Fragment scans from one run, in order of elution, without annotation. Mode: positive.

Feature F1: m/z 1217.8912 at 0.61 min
163.058:5%
325.109:13%
343.122:7%
360.147:4%
362.098:100%
363.097:10%
365.105:20%
533.156:74%
533.654:37%
534.155:16%
704.215:11%
704.723:4%
705.210:4%
706.225:3%
876.288:5%

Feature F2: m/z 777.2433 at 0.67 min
127.036:7%
163.054:7%
191.036:6%
216.984:7%
265.075:6%
272.064:12%
277.006:21%
278.000:9%
279.041:8%
281.069:6%
295.006:11%
307.021:9%
308.004:5%
353.092:20%
362.094:84%
363.090:12%
392.974:6%
397.044:26%
399.044:8%
433.022:44%
434.020:10%
435.017:11%
435.126:100%
436.132:16%
463.491:7%
479.028:9%
483.091:8%
619.119:6%

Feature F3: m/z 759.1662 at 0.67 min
145.052:6%
204.085:6%
261.029:26%
277.000:6%
279.040:46%
303.022:5%
303.061:6%
321.048:73%
362.097:6%
365.108:17%
393.071:20%
399.081:5%
400.030:6%
413.050:7%
417.047:23%
417.326:6%
418.012:5%
419.049:14%
420.040:7%
435.060:46%
437.063:6%
441.083:6%
444.056:5%
483.098:100%
484.107:25%
512.180:5%
543.123:6%
603.145:53%

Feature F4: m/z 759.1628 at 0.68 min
168.061:4%
191.031:5%
261.030:26%
263.051:5%
273.026:8%
279.038:57%
279.089:4%
321.051:77%
360.018:6%
362.102:4%
365.102:11%
417.047:45%
418.048:7%
419.048:16%
420.040:5%
435.060:23%
436.111:4%
436.495:4%
437.062:5%
483.100:100%
484.103:24%
485.099:5%
497.049:4%
603.143:43%
604.144:10%
605.147:5%
643.958:4%
723.182:7%

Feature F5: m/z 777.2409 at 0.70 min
255.057:8%
261.023:10%
267.040:13%
270.966:8%
272.069:7%
273.096:7%
276.998:23%
295.011:8%
321.044:11%
331.017:9%
332.081:8%
337.024:23%
344.087:9%
353.088:9%
362.098:78%
363.099:11%
365.105:21%
366.097:7%
397.042:53%
399.034:8%
415.051:8%
433.017:21%
435.011:18%
435.128:100%
436.023:8%
436.127:7%
444.075:9%
483.101:11%

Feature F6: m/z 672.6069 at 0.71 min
145.051:6%
179.039:5%
182.036:17%
191.037:11%
200.044:4%
248.068:5%
261.023:12%
263.059:18%
272.067:30%
279.044:6%
281.073:24%
289.006:5%
313.059:5%
322.068:4%
323.079:5%
332.095:6%
344.086:7%
353.091:42%
362.096:100%
363.091:10%
365.124:5%
381.077:8%
386.050:4%
397.025:7%
399.091:4%
483.106:6%
564.155:5%
622.028:9%

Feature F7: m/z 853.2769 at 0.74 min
126.073:5%
138.060:5%
166.090:4%
168.060:5%
186.075:7%
204.088:14%
207.021:4%
340.032:6%
344.054:4%
365.109:24%
365.177:5%
366.141:7%
367.037:5%
386.005:5%
435.113:5%
448.973:6%
478.425:4%
493.065:4%
508.158:5%
509.088:5%
511.161:100%
512.169:21%
513.169:5%
519.035:4%
532.057:4%
622.043:4%
671.535:6%
723.182:5%

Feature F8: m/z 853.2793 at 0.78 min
163.062:5%
204.083:26%
298.989:7%
321.056:6%
362.088:5%
365.105:27%
369.153:6%
374.958:6%
401.074:5%
435.116:5%
476.986:5%
507.594:5%
508.153:6%
511.164:100%
511.236:6%
512.162:18%
513.165:9%
529.003:6%
592.977:5%
612.600:5%
629.048:5%
665.643:6%
714.974:5%

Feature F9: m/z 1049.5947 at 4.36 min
136.075:49%
169.133:45%
183.150:36%
197.130:93%
205.117:86%
211.144:55%
230.115:47%
252.109:58%
280.163:88%
298.175:52%
327.215:68%
361.720:59%
408.225:56%
413.732:40%
418.262:89%
426.234:81%
448.233:50%
474.801:55%
572.329:100%
572.828:68%
716.915:41%
722.432:44%
729.407:74%
835.510:40%
862.477:68%
863.477:41%
933.513:45%
934.511:32%

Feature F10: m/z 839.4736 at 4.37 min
169.133:50%
183.151:48%
197.126:43%
205.116:52%
243.108:41%
252.112:44%
280.167:66%
298.172:50%
326.200:70%
326.700:32%
327.212:59%
361.718:66%
362.219:56%
372.152:36%
418.261:53%
418.759:32%
420.226:34%
448.228:67%
474.795:33%
523.335:68%
578.265:37%
651.402:39%
652.394:39%
722.423:90%
723.430:48%
729.401:32%
835.512:100%
836.510:34%

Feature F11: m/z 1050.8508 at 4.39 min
136.077:42%
169.133:47%
183.150:62%
197.129:78%
205.120:58%
211.145:61%
230.113:57%
252.109:56%
280.165:100%
298.174:59%
327.212:51%
361.718:42%
415.251:48%
418.262:76%
426.237:40%
448.228:40%
474.804:47%
572.332:65%
572.830:44%
652.397:39%
717.417:42%
729.404:58%
730.405:33%
784.938:45%
835.513:40%
862.482:83%
863.480:55%
876.499:33%

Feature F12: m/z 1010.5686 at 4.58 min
143.119:35%
169.133:82%
171.112:29%
183.149:44%
197.127:71%
205.118:51%
211.145:49%
230.114:52%
280.164:53%
298.176:36%
315.207:28%
325.189:100%
365.206:31%
396.225:41%
397.232:30%
415.256:27%
426.234:31%
448.231:28%
509.309:52%
572.329:57%
572.828:33%
622.388:59%
679.413:29%
729.412:26%
735.467:31%
784.936:28%
792.499:29%
862.475:42%

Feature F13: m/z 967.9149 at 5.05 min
169.134:20%
183.149:32%
197.130:24%
198.122:33%
211.145:56%
212.145:17%
226.118:100%
226.154:22%
257.125:16%
295.175:18%
309.151:20%
323.171:37%
325.187:20%
327.164:23%
354.178:30%
356.196:17%
372.157:15%
421.287:16%
436.258:23%
438.307:18%
470.243:18%
598.309:17%
624.367:44%
663.411:19%
694.904:15%
697.370:24%
721.422:15%
799.969:24%

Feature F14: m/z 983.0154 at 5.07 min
110.072:19%
183.149:56%
198.124:19%
211.145:28%
212.145:13%
226.120:100%
226.154:23%
242.149:13%
260.107:13%
280.168:14%
323.173:23%
325.186:12%
339.203:18%
354.178:33%
396.225:15%
426.238:16%
436.257:27%
453.247:15%
470.250:13%
507.221:19%
511.289:17%
598.301:23%
612.368:20%
624.373:34%
625.369:13%
697.369:25%
862.473:13%
889.531:12%

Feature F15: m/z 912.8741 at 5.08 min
101.073:14%
110.074:17%
115.087:22%
183.149:53%
198.124:25%
211.143:44%
226.117:100%
226.155:20%
323.172:41%
327.167:20%
354.176:45%
355.177:14%
436.253:24%
453.246:19%
470.250:15%
507.223:30%
511.289:27%
555.322:17%
598.302:17%
611.877:20%
612.368:16%
624.375:35%
648.450:14%
663.415:13%
696.423:21%
729.405:17%
753.438:14%
862.480:17%

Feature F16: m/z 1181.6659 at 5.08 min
110.073:13%
183.150:20%
198.123:27%
211.144:16%
226.118:100%
226.151:10%
227.122:22%
294.185:9%
323.169:28%
327.164:9%
341.180:35%
354.176:13%
436.256:24%
444.235:11%
470.241:18%
507.220:10%
550.327:8%
578.834:9%
598.301:9%
624.359:9%
625.374:9%
640.380:8%
640.873:15%
887.484:8%
905.493:14%
1059.620:24%
1172.100:11%
1172.604:9%

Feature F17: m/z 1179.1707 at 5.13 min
159.089:16%
167.123:11%
184.154:13%
198.125:18%
211.144:26%
214.156:14%
226.117:100%
226.159:19%
227.123:25%
240.095:12%
280.173:12%
323.166:46%
326.189:13%
327.170:26%
339.204:13%
341.179:44%
342.182:21%
436.257:22%
453.246:18%
484.263:13%
487.293:16%
511.290:14%
533.320:11%
534.328:12%
697.368:12%
905.497:21%
946.535:11%
975.531:12%

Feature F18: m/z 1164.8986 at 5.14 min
183.149:31%
198.122:27%
211.144:51%
226.119:100%
226.153:17%
230.114:18%
323.170:49%
327.166:18%
339.205:23%
426.236:18%
436.256:69%
437.257:18%
440.254:18%
470.241:24%
511.283:27%
552.319:18%
598.303:28%
624.377:23%
640.362:17%
640.390:21%
697.367:17%
753.438:19%
862.482:21%
946.525:22%
1059.624:28%
1060.626:17%
1143.647:30%
1144.640:23%

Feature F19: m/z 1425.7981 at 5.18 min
129.103:13%
183.149:23%
211.145:34%
212.149:13%
226.119:100%
252.108:15%
257.126:15%
323.177:19%
327.160:23%
388.165:17%
408.271:14%
422.248:15%
436.254:82%
437.264:30%
440.244:25%
470.244:29%
484.784:16%
511.290:34%
596.372:15%
598.302:20%
624.368:43%
640.891:21%
697.392:17%
1059.634:18%
1189.902:20%
1190.159:13%
1190.438:14%
1190.664:14%

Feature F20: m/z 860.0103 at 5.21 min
101.081:14%
110.071:17%
159.095:14%
169.136:20%
183.148:50%
198.119:14%
205.120:13%
211.140:24%
217.135:20%
226.117:100%
286.172:17%
295.175:20%
323.173:18%
324.230:13%
327.163:16%
339.196:17%
354.173:23%
436.240:15%
453.244:24%
507.226:20%
508.249:15%
596.391:16%
598.300:16%
604.328:18%
624.370:31%
640.381:28%
641.392:21%
830.471:13%

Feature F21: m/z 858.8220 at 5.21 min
110.071:33%
115.088:18%
129.099:18%
159.091:23%
169.139:27%
183.148:67%
197.126:22%
198.123:21%
200.138:36%
211.145:51%
217.133:48%
226.119:100%
227.127:24%
239.115:19%
240.093:16%
252.107:29%
282.175:19%
294.175:19%
308.201:26%
323.175:38%
436.253:23%
484.795:18%
507.229:26%
640.877:16%
641.378:21%
697.368:17%
698.364:17%
812.437:20%

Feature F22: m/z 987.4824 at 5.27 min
101.071:25%
110.072:27%
115.089:17%
130.063:16%
183.148:27%
198.122:15%
211.145:39%
226.119:100%
233.126:14%
242.151:16%
257.124:18%
299.173:14%
323.174:35%
325.185:20%
325.222:15%
327.163:14%
354.179:38%
436.254:29%
552.308:16%
565.318:14%
598.300:19%
624.370:32%
640.377:15%
640.879:19%
721.427:17%
753.437:25%
862.475:19%
955.528:16%

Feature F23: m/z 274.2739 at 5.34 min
88.075:6%
89.077:4%
98.987:4%
102.094:5%
106.089:3%
116.995:3%
131.000:3%
156.948:3%
159.999:3%
178.891:2%
187.005:4%
209.914:2%
210.048:3%
212.008:3%
213.241:3%
235.158:3%
235.929:2%
239.139:5%
256.262:19%
257.266:4%
268.969:4%
274.272:100%

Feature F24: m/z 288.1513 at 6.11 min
118.065:8%
153.022:4%
153.049:5%
158.981:4%
162.080:6%
162.932:4%
167.157:6%
181.928:4%
182.040:5%
195.123:5%
205.032:4%
211.096:17%
215.159:7%
222.978:4%
228.034:6%
229.109:21%
243.068:5%
247.121:50%
247.276:5%
248.123:14%
265.132:100%
266.140:9%
268.122:5%
283.146:10%
284.144:4%

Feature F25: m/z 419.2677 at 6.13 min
134.980:5%
155.026:5%
165.033:4%
181.034:5%
209.028:4%
211.101:14%
212.101:5%
229.110:26%
237.968:5%
245.082:6%
247.123:64%
247.166:7%
255.085:5%
265.131:100%
266.137:6%
267.030:4%
275.105:4%
283.151:8%
285.087:6%
287.231:4%
288.154:8%
313.027:5%
313.212:5%
342.055:4%
344.229:4%
351.882:4%
369.197:4%
381.349:4%

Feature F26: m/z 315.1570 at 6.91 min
105.036:13%
126.981:6%
149.059:5%
157.043:6%
178.980:6%
189.150:7%
227.096:7%
239.129:16%
248.889:5%
253.119:10%
257.142:30%
270.968:6%
275.153:100%
275.195:7%
276.159:8%
276.190:5%
283.990:8%
293.157:7%
311.166:6%

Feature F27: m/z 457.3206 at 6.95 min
239.131:17%
257.142:26%
275.154:100%
276.158:12%
277.186:5%
293.164:31%
294.169:5%
311.175:5%

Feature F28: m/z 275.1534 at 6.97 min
99.085:1%
176.023:2%
202.801:2%
205.083:2%
212.139:2%
233.109:3%
239.131:25%
240.143:5%
257.142:29%
258.148:1%
259.137:2%
259.175:2%
273.286:2%
275.153:100%

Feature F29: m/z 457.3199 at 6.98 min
239.132:17%
257.143:25%
258.144:5%
275.153:100%
276.155:14%
277.186:7%
293.164:40%
294.168:6%
311.169:4%

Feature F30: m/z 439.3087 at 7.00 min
112.993:4%
127.005:3%
164.155:4%
200.041:3%
235.011:4%
239.129:7%
257.144:15%
258.155:4%
275.154:100%
276.154:20%
290.015:4%
293.162:21%
294.104:3%
295.058:4%
311.171:7%
311.222:3%
339.228:4%
413.100:4%
419.086:3%

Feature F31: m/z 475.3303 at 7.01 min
78.952:5%
131.052:4%
140.997:4%
156.999:5%
174.952:4%
199.108:4%
216.978:5%
239.135:28%
240.132:12%
247.934:6%
257.142:33%
258.147:10%
269.016:4%
274.023:4%
275.153:100%
276.159:6%
277.154:7%
279.039:5%
279.205:4%
293.057:4%
293.164:49%
294.167:24%
301.168:4%
311.196:4%
337.044:4%
338.914:5%
392.172:4%
457.314:7%

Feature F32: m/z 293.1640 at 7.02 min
87.957:4%
99.984:4%
115.964:4%
147.112:5%
158.975:3%
165.041:5%
166.995:4%
175.006:4%
194.075:4%
194.955:6%
227.139:4%
239.130:23%
254.120:5%
257.140:48%
273.811:4%
275.152:100%
276.157:32%
277.173:4%
293.163:36%

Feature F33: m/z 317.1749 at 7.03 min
146.995:6%
147.035:6%
149.058:5%
158.995:6%
179.047:4%
207.058:4%
235.093:5%
239.139:11%
247.029:6%
252.182:4%
255.089:5%
257.143:38%
258.146:10%
259.173:4%
275.154:100%
275.242:4%
275.307:4%
276.156:26%
280.159:4%
283.030:5%
286.117:5%
293.161:57%
293.347:5%
294.163:11%
297.163:4%
304.993:4%
311.171:13%

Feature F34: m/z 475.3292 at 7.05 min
130.930:5%
179.004:5%
196.950:5%
221.991:5%
239.026:5%
239.130:33%
240.133:5%
257.141:28%
258.146:7%
275.153:100%
276.155:16%
279.136:4%
293.164:48%
293.273:5%
295.163:7%
336.996:4%
340.028:4%
340.767:4%
357.128:7%
369.265:6%
378.142:4%
425.216:5%
455.983:5%
457.324:7%
458.144:4%

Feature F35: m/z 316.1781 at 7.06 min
100.994:5%
105.030:4%
119.082:5%
124.987:5%
133.973:4%
135.118:4%
141.070:4%
145.013:4%
149.060:7%
149.999:5%
172.898:4%
209.138:5%
209.889:8%
232.873:4%
233.235:4%
239.129:21%
253.075:5%
257.144:21%
258.149:9%
267.152:5%
275.152:100%
276.155:18%
277.187:8%
281.066:5%
291.125:5%
293.163:27%
298.174:5%
311.194:7%

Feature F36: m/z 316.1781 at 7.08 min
98.003:8%
98.984:6%
105.033:9%
116.972:5%
123.109:5%
131.005:5%
131.973:6%
139.998:6%
149.059:11%
153.026:6%
163.028:6%
166.998:6%
179.017:5%
188.085:6%
199.078:5%
211.056:5%
239.133:10%
240.134:13%
243.058:6%
257.144:22%
269.087:6%
271.100:8%
275.153:100%
276.158:18%
293.165:42%
294.165:12%
299.180:5%
311.177:11%

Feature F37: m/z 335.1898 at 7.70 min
116.984:11%
131.002:10%
135.119:8%
142.980:9%
149.130:8%
153.020:8%
153.993:11%
154.998:9%
155.987:8%
158.986:10%
165.007:14%
166.999:11%
167.022:8%
172.990:16%
183.030:11%
187.025:12%
189.003:10%
195.005:12%
213.014:8%
227.058:10%
229.069:10%
263.123:10%
317.178:100%
318.174:18%
329.123:8%
331.130:9%
333.153:22%
335.190:65%

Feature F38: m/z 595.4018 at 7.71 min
161.002:3%
237.058:3%
241.135:3%
283.135:7%
300.149:4%
301.203:7%
303.187:3%
317.180:74%
318.183:10%
319.161:4%
335.190:100%
336.196:21%
337.200:7%
339.224:3%
353.192:4%
370.935:3%
521.965:3%

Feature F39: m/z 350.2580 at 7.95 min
81.070:9%
95.081:6%
112.025:5%
121.032:9%
124.126:7%
131.004:21%
134.994:6%
149.011:18%
150.019:6%
151.979:6%
161.009:7%
167.023:30%
168.023:5%
171.048:5%
195.035:6%
199.059:7%
223.051:15%
239.251:6%
253.032:6%
295.199:26%
296.200:8%
309.148:7%
313.203:44%
313.273:22%
314.281:9%
331.215:100%
332.214:18%
333.214:5%

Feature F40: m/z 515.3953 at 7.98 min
100.995:7%
131.004:8%
149.013:27%
167.022:18%
167.074:6%
223.050:63%
231.146:51%
240.146:16%
293.017:7%
295.199:29%
313.205:28%
313.279:9%
314.278:10%
331.215:100%
332.222:24%
349.229:14%
350.255:55%
350.757:38%
351.259:8%
353.776:6%
387.243:49%
387.289:7%
388.245:8%
405.253:22%
406.258:7%
468.308:6%
512.293:8%
513.291:10%

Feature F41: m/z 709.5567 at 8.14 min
156.974:4%
184.074:27%
185.071:4%
258.044:3%
337.201:5%
353.268:54%
354.279:10%
377.161:4%
379.280:100%
380.287:23%
381.288:3%
417.822:3%
418.326:4%
426.822:6%
427.325:5%
622.036:3%

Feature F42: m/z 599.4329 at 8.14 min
319.195:33%
319.232:4%
320.199:4%
337.205:100%
338.210:23%
355.213:27%
356.215:5%

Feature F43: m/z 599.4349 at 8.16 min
319.192:25%
320.197:6%
321.225:4%
337.204:100%
338.206:19%
339.206:5%
355.215:19%
356.224:5%

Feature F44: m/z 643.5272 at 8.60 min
83.087:10%
140.115:6%
157.098:6%
163.113:7%
184.073:45%
189.009:6%
206.116:6%
308.176:6%
318.992:6%
332.283:6%
346.087:7%
365.115:8%
373.789:6%
594.990:6%
606.508:6%
614.049:6%
622.938:6%
641.430:10%
641.936:32%
643.529:100%

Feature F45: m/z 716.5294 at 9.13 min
93.068:4%
97.103:4%
117.091:3%
123.117:7%
137.129:3%
149.131:6%
163.146:4%
184.073:6%
239.241:10%
263.238:11%
282.276:11%
306.281:4%
308.307:4%
313.280:8%
337.276:7%
338.277:5%
339.280:4%
575.507:100%
576.509:44%
577.518:48%
578.523:12%

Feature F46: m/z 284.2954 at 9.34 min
98.098:14%
112.112:5%
117.959:5%
153.980:7%
184.170:6%
190.872:5%
192.871:9%
192.907:5%
194.865:11%
199.863:5%
200.878:5%
202.868:14%
203.865:6%
210.883:11%
215.892:18%
216.957:5%
228.892:20%
232.864:5%
238.875:6%
245.880:5%
246.902:10%
252.263:12%
252.909:5%
254.998:5%
256.884:6%
263.891:7%
266.290:9%
284.297:100%

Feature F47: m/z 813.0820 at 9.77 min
108.086:4%
115.082:4%
117.087:5%
124.999:5%
157.127:5%
166.126:4%
175.132:5%
177.148:4%
184.072:100%
204.164:4%
313.200:4%
387.234:3%
389.248:8%
390.270:5%
447.300:8%
505.335:8%
506.336:4%
541.411:4%
563.371:11%
603.406:3%
616.462:3%
621.417:6%
627.531:4%
679.468:7%
680.472:5%
737.518:5%
738.507:5%
795.557:3%

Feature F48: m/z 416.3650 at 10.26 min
107.048:4%
115.058:4%
119.090:3%
123.079:3%
131.082:4%
150.070:16%
151.075:100%
151.125:4%
152.079:10%
153.080:4%
164.085:6%
177.093:10%
178.097:6%
191.105:24%
416.367:15%

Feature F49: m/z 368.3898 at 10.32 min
99.082:5%
102.092:12%
144.144:5%
149.060:4%
192.152:4%
228.233:7%
242.248:4%
254.891:4%
283.284:4%
287.216:3%
368.390:100%

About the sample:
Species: Homo sapiens
Mass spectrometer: maXis
Study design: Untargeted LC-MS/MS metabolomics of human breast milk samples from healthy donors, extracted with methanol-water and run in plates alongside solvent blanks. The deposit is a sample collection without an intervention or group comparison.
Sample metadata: method: positive ESI, C18 RP-UPLC, maXis Impact, 5 uL injection; material: breast milk; clinical group: healthy; extract: methanol-water (4:1)
